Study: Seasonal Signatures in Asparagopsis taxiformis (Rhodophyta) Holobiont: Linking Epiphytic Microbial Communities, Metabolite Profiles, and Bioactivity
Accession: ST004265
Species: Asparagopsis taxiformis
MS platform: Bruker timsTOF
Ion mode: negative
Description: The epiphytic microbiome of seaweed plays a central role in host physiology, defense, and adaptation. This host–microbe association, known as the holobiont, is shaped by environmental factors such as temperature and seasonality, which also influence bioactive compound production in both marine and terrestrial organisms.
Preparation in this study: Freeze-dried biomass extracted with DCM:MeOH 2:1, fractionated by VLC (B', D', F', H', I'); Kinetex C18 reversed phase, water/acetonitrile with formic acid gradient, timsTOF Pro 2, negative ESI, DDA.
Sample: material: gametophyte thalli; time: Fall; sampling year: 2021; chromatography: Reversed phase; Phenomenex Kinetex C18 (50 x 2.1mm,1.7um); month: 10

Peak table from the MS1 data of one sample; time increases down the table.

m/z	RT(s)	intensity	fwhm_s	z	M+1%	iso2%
114.9342	419	1.4e3	12	-	-	-
344.8280	420	3.2e3	12	-	-	-
341.1759	421	3.0e3	5	-	-	-
298.2469	421	1.8e3	12	-	-	-
227.2018	421	1.1e3	7	-	-	-
329.2697	422	4.3e3	9	-	-	-
454.8181	423	2.8e3	15	-	-	-
184.8637	423	1.7e3	47	-	-	-
172.9106	423	1.4e3	9	-	-	-
419.1062	425	4.7e3	6	-	-	-
563.3072	425	4.5e3	10	-	-	-
445.1246	425	2.7e3	12	-	-	-
100.9868	425	2.5e3	36	-	-	-
397.1242	425	2.3e3	5	-	-	-
571.0256	425	1.9e3	5	-	-	-
208.9080	425	1.8e3	14	-	-	-
360.7363	426	3.9e3	12	-	-	-
419.6638	426	3.8e3	9	-	-	-
353.1999	426	3.5e3	6	-	-	-
427.6558	426	3.2e3	7	-	-	-
274.1815	426	2.2e3	8	-	-	-
467.1066	426	1.7e3	11	-	-	-
356.7411	426	1.6e3	6	-	-	-
358.7385	427	4.6e3	11	-	-	-
379.2490	427	4.4e3	5	-	-	-
668.9419	427	2.2e3	26	-	-	-
362.7342	427	1.6e3	6	-	-	-
692.6611	428	3.2e3	7	-	-	-
470.7245	428	3.0e3	7	-	-	-
693.6634	428	2.3e3	5	-	-	-
666.9424	428	2.2e3	23	-	-	-
663.0688	429	1.6e3	8	-	-	-
340.2857	430	2.8e3	4	-	-	-
449.3265	430	2.1e3	5	-	-	-
603.0476	431	1.8e3	9	-	-	-
583.0871	434	2.4e3	8	-	-	-
385.2597	434	2.2e3	9	-	-	-
545.1119	435	2.8e3	11	-	-	-
796.8522	435	1.9e3	14	-	-	-
629.0341	435	1.8e3	11	-	-	-
627.0360	435	1.7e3	11	-	-	-
435.2753	435	1.5e3	8	-	-	-
283.2282	435	1.2e3	6	-	-	-
460.9791	436	2.8e3	4	-	-	-
549.1077	436	2.2e3	12	-	-	-
319.2303	436	2.1e3	15	-	-	-
842.8404	436	1.7e3	13	-	-	-
555.2962	437	3.6e3	10	-	-	-
584.9799	437	3.6e3	5	-	-	-
586.9768	437	3.4e3	4	-	-	-
295.2282	437	2.4e3	15	-	-	-
582.9828	437	2.3e3	4	-	-	-
695.6787	437	2.1e3	7	-	-	-
736.9091	437	1.6e3	12	-	-	-
694.6752	438	2.9e3	9	-	-	-
700.6709	438	2.5e3	8	-	-	-
487.3435	438	2.3e3	4	-	-	-
794.8548	438	2.0e3	14	-	-	-
461.1739	445	2.8e3	5	-	-	-
285.2442	445	1.3e3	5	-	-	-
459.1756	446	2.7e3	5	-	-	-
513.0723	446	1.8e3	13	-	-	-
423.1003	448	4.2e3	5	-	-	-
421.1024	448	3.7e3	5	-	-	-
593.0475	449	3.0e3	4	-	-	-
337.2063	450	3.8e3	5	-	-	-
597.0418	450	3.3e3	6	-	-	-
469.1226	450	2.0e3	9	-	-	-
435.3109	450	1.7e3	4	-	-	-
253.2176	450	1.4e3	4	-	-	-
337.2388	451	3.9e3	8	-	-	-
562.9882	451	3.2e3	4	-	-	-
437.2909	451	2.2e3	9	-	-	-
606.9984	452	4.4e3	13	-	-	-
549.0314	452	3.6e3	5	-	-	-
333.2205	452	3.2e3	7	-	-	-
564.9854	452	3.0e3	4	-	-	-
608.9952	452	1.7e3	10	-	-	-
567.3180	453	3.4e3	9	-	-	-
354.3014	453	2.5e3	5	-	-	-
121.0296	453	2.0e3	9	-	-	-
208.9082	453	1.6e3	19	-	-	-
335.2200	453	1.5e3	5	-	-	-
701.0602	453	1.1e3	15	-	-	-
315.2543	454	2.9e3	10	-	-	-
665.0849	454	1.8e3	18	-	-	-
752.9216	454	1.4e3	6	-	-	-
798.8688	454	1.2e3	5	-	-	-
679.0063	455	4.3e3	6	-	-	-
447.1400	455	2.4e3	11	-	-	-
343.1923	456	3.2e3	8	-	-	-
275.2021	459	3.1e3	8	-	-	-
288.7787	459	1.8e3	35	-	-	-
439.1441	459	1.7e3	5	-	-	-
315.1968	462	3.7e3	5	-	-	-
164.0847	462	2.6e3	4	-	-	-
393.2642	462	2.4e3	10	-	-	-
323.1875	462	2.4e3	4	-	-	-
876.8036	463	1.3e3	5	-	-	-
391.2493	465	1.8e3	5	-	-	-
485.3265	468	2.7e3	6	-	-	-
289.0096	469	3.2e3	6	-	-	-
728.8092	469	1.1e3	4	-	-	-
263.1656	470	3.0e3	4	-	-	-
609.0143	470	2.4e3	10	-	-	-
453.1871	471	2.2e3	7	-	-	-
672.9963	471	1.7e3	5	-	-	-
557.3331	472	3.0e3	7	-	-	-
487.1301	472	2.2e3	6	-	-	-
184.8637	472	1.9e3	53	-	-	-
694.9345	473	3.6e3	5	-	-	-
692.9366	473	2.7e3	7	-	-	-
696.9302	473	2.4e3	5	-	-	-
572.8696	473	1.5e3	7	-	-	-
208.9077	473	1.4e3	12	-	-	-
570.8716	474	2.5e3	14	-	-	-
247.1703	474	2.3e3	5	-	-	-
393.3006	476	3.1e3	5	-	-	-
568.8726	476	1.8e3	10	-	-	-
788.9650	476	1.6e3	12	-	-	-
327.2908	477	2.0e3	5	-	-	-
650.7797	477	1.5e3	19	-	-	-
648.7819	478	1.7e3	17	-	-	-
513.3052	481	4.1e3	6	-	-	-
236.1057	481	1.2e3	13	-	-	-
698.9675	482	2.5e3	6	-	-	-
660.9956	482	2.1e3	5	-	-	-
383.1750	482	1.6e3	11	-	-	-
655.0028	484	3.2e3	8	-	-	-
367.1635	485	1.9e3	10	-	-	-
455.1110	488	4.3e3	5	-	-	-
443.3017	488	3.8e3	8	-	-	-
335.2229	488	2.0e3	5	-	-	-
459.3111	489	3.6e3	6	-	-	-
610.9930	490	4.0e3	6	-	-	-
614.9869	490	3.9e3	6	-	-	-
411.1264	490	2.8e3	5	-	-	-
327.2907	490	2.2e3	10	-	-	-
577.3590	490	1.3e3	7	-	-	-
453.2042	491	3.3e3	8	-	-	-
431.3022	491	2.8e3	8	-	-	-
511.2279	491	1.8e3	10	-	-	-
790.9797	491	1.6e3	5	-	-	-
513.2260	493	1.8e3	7	-	-	-
499.2093	493	1.3e3	6	-	-	-
327.1965	494	4.4e3	5	-	-	-
451.2059	494	2.7e3	10	-	-	-
487.1858	494	2.2e3	13	-	-	-
473.3271	496	4.0e3	10	-	-	-
329.2124	496	3.5e3	5	-	-	-
479.3038	496	2.5e3	7	-	-	-
579.0491	496	2.0e3	5	-	-	-
174.8410	496	1.8e3	253	-	-	-
345.2472	496	1.8e3	8	-	-	-
449.1182	497	2.1e3	13	-	-	-
114.9341	497	1.3e3	48	-	-	-
311.2592	498	2.2e3	8	-	-	-
443.1416	498	2.0e3	65	-	-	-
288.7783	500	1.4e3	14	-	-	-
186.9262	501	3.9e3	13	-	-	-
583.5127	501	2.2e3	10	-	-	-
732.8931	501	2.0e3	12	-	-	-
579.1178	503	3.8e3	10	-	-	-
581.1167	503	3.7e3	10	-	-	-
325.2749	503	1.6e3	6	-	-	-
187.0247	504	3.6e3	7	-	-	-
627.1048	504	2.1e3	5	-	-	-
562.1890	504	1.8e3	5	-	-	-
337.2382	504	1.6e3	6	-	-	-
396.3476	506	2.8e3	5	-	-	-
676.9628	507	1.8e3	8	-	-	-
380.7140	507	1.1e3	9	-	-	-
674.9666	508	1.6e3	8	-	-	-
571.5122	510	3.9e3	7	-	-	-
547.4213	510	3.0e3	7	-	-	-
252.7514	512	1.4e3	21	-	-	-
343.2676	514	2.6e3	40	-	-	-
250.7539	514	1.5e3	22	-	-	-
271.2279	516	2.5e3	67	-	-	-
475.3423	516	2.1e3	6	-	-	-
429.2471	516	2.0e3	64	-	-	-
636.9095	517	4.7e3	4	-	-	-
841.3131	517	2.7e3	5	-	-	-
463.1160	518	2.5e3	5	-	-	-
479.3377	518	2.3e3	7	-	-	-
331.2889	518	2.3e3	32	-	-	-
327.2907	518	2.2e3	5	-	-	-
583.4727	521	1.4e3	23	-	-	-
551.0651	523	4.0e3	5	-	-	-
553.0622	523	3.2e3	5	-	-	-
365.2184	523	1.7e3	24	-	-	-
461.3269	525	2.8e3	7	-	-	-
170.8450	525	2.2e3	226	-	-	-
334.3118	526	3.6e3	6	-	-	-
100.9337	526	1.6e3	7	-	-	-
294.1800	526	1.4e3	17	-	-	-
813.5720	526	1.3e3	35	-	-	-
264.8188	527	9.8e2	13	-	-	-
481.3320	529	4.3e3	6	-	-	-
437.2913	529	1.5e3	6	-	-	-
